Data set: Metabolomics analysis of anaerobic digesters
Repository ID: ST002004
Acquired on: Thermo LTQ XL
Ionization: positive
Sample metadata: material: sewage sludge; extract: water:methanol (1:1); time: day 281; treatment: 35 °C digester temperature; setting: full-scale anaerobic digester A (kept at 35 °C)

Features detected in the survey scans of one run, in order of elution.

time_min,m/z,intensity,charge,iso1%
8.63,302.207,3.1e4,1,23
8.63,286.119,2.8e4,-,-
8.63,158.153,1.0e4,-,-
8.63,151.096,8.8e3,-,-
8.63,303.031,7.8e3,-,-
8.64,60.044,3.3e5,-,-
8.64,104.992,1.4e4,-,-
8.64,114.091,1.3e4,-,-
8.64,73.076,1.2e4,-,-
8.64,194.691,8.6e3,-,-
8.66,330.042,2.3e4,-,-
8.66,253.118,1.0e4,-,-
8.66,96.921,9.6e3,-,-
8.67,332.217,2.3e4,-,-
8.67,289.112,1.1e4,-,-
8.69,74.096,9.8e4,-,-
8.69,126.021,4.7e4,-,-
8.69,554.268,9.3e3,-,-
8.70,130.097,1.6e4,-,-
8.70,143.048,1.4e4,-,-
8.70,510.318,8.6e3,-,-
8.70,530.290,8.0e3,-,-
8.72,316.223,3.0e4,-,-
8.72,565.816,2.6e4,-,-
8.72,543.804,2.6e4,-,-
8.72,266.157,1.9e4,-,-
8.72,80.993,1.0e4,-,-
8.72,260.043,8.9e3,-,-
8.73,60.044,3.3e5,-,-
8.73,165.109,8.9e4,-,-
8.73,555.353,3.9e4,2,37
8.73,81.987,2.2e4,-,-
8.73,107.054,8.7e3,-,-
8.75,132.101,2.8e5,-,-
8.75,519.323,1.9e4,-,-
8.75,318.202,1.6e4,-,-
8.75,576.281,9.4e3,-,-
8.76,104.992,1.7e4,-,-
8.76,288.117,1.7e4,-,-
8.76,566.319,1.5e4,-,-
